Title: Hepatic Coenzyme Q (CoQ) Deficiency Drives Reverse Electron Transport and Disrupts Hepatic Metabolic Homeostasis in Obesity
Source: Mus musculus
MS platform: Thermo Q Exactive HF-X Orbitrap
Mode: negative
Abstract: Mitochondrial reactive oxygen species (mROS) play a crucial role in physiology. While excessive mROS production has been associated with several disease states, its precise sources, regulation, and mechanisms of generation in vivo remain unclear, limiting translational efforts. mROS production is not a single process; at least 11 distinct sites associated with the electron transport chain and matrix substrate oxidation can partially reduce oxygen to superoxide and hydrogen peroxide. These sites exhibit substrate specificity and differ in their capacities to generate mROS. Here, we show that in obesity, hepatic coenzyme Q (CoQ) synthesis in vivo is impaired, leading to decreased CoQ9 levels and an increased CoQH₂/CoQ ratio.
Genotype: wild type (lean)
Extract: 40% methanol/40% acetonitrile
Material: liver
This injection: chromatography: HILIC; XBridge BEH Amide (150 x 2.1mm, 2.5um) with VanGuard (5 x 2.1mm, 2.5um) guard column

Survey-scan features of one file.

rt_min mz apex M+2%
4.34 105.019 2.0e5 -
4.43 249.022 8.5e5 7
4.43 79.957 6.2e5 -
4.43 147.947 3.1e5 -
4.43 126.012 2.0e5 -
4.45 271.004 1.7e6 7
4.45 187.073 1.7e6 1
4.47 130.087 2.6e6 -
4.51 196.073 1.7e5 -
4.54 176.093 5.6e5 -
4.58 76.970 1.8e5 -
4.60 94.981 1.2e6 -
4.60 73.029 8.1e5 -
4.60 155.002 5.1e5 -
4.60 119.017 4.5e5 4
4.60 101.061 2.4e5 -
4.60 154.947 1.9e5 -
4.60 121.030 1.8e5 -
4.62 98.972 3.6e5 -
4.71 194.906 2.8e5 -
4.73 172.958 1.2e6 -
4.75 148.044 3.4e5 4
4.82 174.954 3.0e5 -
4.82 154.948 2.6e5 -
4.91 375.950 1.7e5 26
4.96 297.973 5.1e5 31
4.96 182.032 2.9e5 -
4.96 126.012 2.1e5 -
5.05 126.012 2.2e5 -
5.07 271.004 1.5e6 8
5.09 249.022 4.0e5 9
5.16 124.008 3.7e7 5
5.16 352.122 7.8e5 9
5.16 79.957 6.7e5 -
5.16 206.011 6.4e5 -
5.16 281.997 3.4e5 6
5.16 125.007 2.8e5 -
5.18 222.135 1.2e6 -
5.18 96.976 6.3e5 -
5.18 135.030 4.7e5 -
5.18 304.071 4.3e5 4
5.18 128.035 3.9e5 -
5.18 334.081 2.3e5 -
5.18 180.924 1.8e5 -
5.18 125.899 1.8e5 -
5.22 180.067 5.0e5 -
5.24 217.003 7.6e6 1
5.24 146.046 2.6e5 -
5.27 299.006 5.5e5 -
5.27 174.993 4.6e5 -
5.27 201.026 2.3e5 15
5.31 194.906 3.0e5 -
5.31 99.006 1.9e5 -
5.36 136.863 2.1e6 -
5.38 134.866 5.7e6 -
5.38 116.072 2.2e6 -
5.38 138.860 2.5e5 -
5.38 198.075 2.1e5 -
5.40 242.052 4.1e5 -
5.40 296.135 2.9e5 -
5.42 132.868 5.4e6 -
5.42 156.912 6.9e5 -
5.42 112.923 3.7e5 -
5.42 223.020 2.9e5 -
5.42 264.073 2.4e5 -
5.45 181.072 3.2e5 -
5.47 187.073 1.4e6 1
5.47 196.073 1.9e5 -
5.51 215.033 3.8e6 32
5.51 87.009 4.9e5 4
5.51 155.046 2.5e5 -
5.51 223.799 2.4e5 -
5.51 221.801 2.2e5 -
5.51 158.910 2.1e5 -
5.53 179.056 1.2e7 1
5.53 89.025 3.9e6 1
5.53 113.025 3.3e6 1
5.53 101.025 2.4e6 -
5.53 71.014 2.2e6 1
5.53 239.077 2.2e6 1
5.53 161.046 2.1e6 1
5.53 119.035 1.8e6 1
5.53 143.035 1.6e6 1
5.53 359.120 1.1e6 2
5.53 367.106 1.0e6 3
5.53 131.035 5.7e5 -
5.53 85.030 4.8e5 -
5.53 149.046 3.5e5 -
5.53 366.109 2.6e5 -
5.53 95.014 2.4e5 -
5.56 135.030 4.9e6 1
5.58 158.911 2.0e5 -
5.62 114.056 9.4e5 -
5.72 125.018 5.3e5 4
5.74 172.958 6.9e5 -
5.74 94.981 6.5e5 -
5.74 116.929 6.4e5 -
5.76 123.902 7.7e5 -
5.78 98.972 1.0e6 -
5.78 194.906 4.0e5 -
5.78 99.006 2.2e5 -
5.78 176.949 1.8e5 -
5.81 134.866 4.1e6 -
5.81 132.868 3.8e6 -
5.81 136.863 1.5e6 -
5.81 138.860 1.8e5 -
5.86 103.957 2.0e5 -
5.86 156.024 1.9e5 -
5.91 156.991 7.5e7 9
5.91 352.945 9.0e6 22
5.91 450.922 5.2e6 27
5.91 254.968 4.1e6 14
5.91 548.899 2.1e6 34
5.91 646.876 9.3e5 -
5.91 434.948 7.7e5 21
5.91 314.980 5.7e5 8
5.91 238.994 5.4e5 8
5.91 408.911 5.3e5 28
5.91 310.934 5.0e5 22
5.91 648.874 4.2e5 -
5.91 412.957 4.1e5 17
5.91 744.854 3.9e5 -
5.91 506.888 2.6e5 -
5.91 510.934 2.5e5 24
5.91 630.902 2.0e5 37
5.91 686.812 1.9e5 -
5.93 336.971 8.9e5 16
5.93 532.925 3.6e5 27
5.97 119.017 8.1e5 2
5.97 180.957 4.9e5 42
5.97 179.038 2.9e5 -
5.99 149.945 1.7e5 -
6.01 135.030 3.6e6 1
6.01 123.902 5.2e5 -
6.01 125.900 1.9e5 -
6.04 134.866 5.3e6 -
6.04 136.863 1.9e6 -
6.06 132.868 4.9e6 -
6.06 138.860 2.2e5 -
6.06 223.799 1.8e5 -
6.16 94.981 6.4e5 -
6.16 174.993 4.5e5 -
6.16 108.013 4.3e5 -
6.16 194.906 2.1e5 -
6.21 232.764 2.7e5 -
6.21 245.845 2.7e5 -
6.21 247.843 2.5e5 35
6.21 130.062 2.4e5 -
6.21 230.766 2.0e5 -
6.21 234.762 1.8e5 -
6.23 98.972 8.4e5 -
6.23 172.958 6.0e5 -
6.23 116.929 4.0e5 -
6.25 96.976 4.3e5 -
6.27 156.912 1.3e6 -
6.27 112.923 7.7e5 -
6.27 158.910 7.2e5 -
6.27 114.921 3.7e5 -
6.27 114.920 2.2e5 -
6.27 160.908 1.8e5 -
6.29 180.957 9.6e5 47
6.29 127.001 3.0e5 -
6.29 136.967 2.8e5 -
6.29 245.043 2.8e5 -
6.31 141.017 9.8e7 1
6.31 305.023 1.2e7 2
6.31 223.020 9.5e6 1
6.31 387.026 8.3e6 2
6.31 469.029 4.3e6 -
6.31 551.032 2.2e6 -
6.31 119.017 1.9e6 2
6.31 633.036 1.2e6 -
6.31 299.006 9.4e5 1
6.31 179.038 7.9e5 -
6.31 181.010 7.0e5 -
6.31 99.006 6.6e5 -
6.31 345.016 5.7e5 5
6.31 381.009 4.9e5 -
6.31 263.013 4.3e5 -
6.31 427.019 2.9e5 8
6.31 463.012 2.8e5 -
6.31 410.987 2.2e5 -
6.31 574.994 1.9e5 -
6.31 656.997 1.8e5 -
6.33 170.044 4.6e6 -
6.33 334.050 7.4e5 -
6.33 416.053 6.7e5 -
6.33 252.047 5.0e5 -
6.33 199.070 3.9e5 -
6.33 498.056 3.8e5 -
6.35 88.041 6.3e6 -
6.35 147.947 3.6e5 -
6.35 103.957 2.0e5 -
6.35 196.994 2.0e5 -
6.38 156.912 1.1e6 -
6.38 172.958 9.7e5 -
6.38 96.976 9.1e5 -
6.38 112.923 6.1e5 -
6.38 123.902 4.6e5 -
6.38 174.954 4.0e5 -
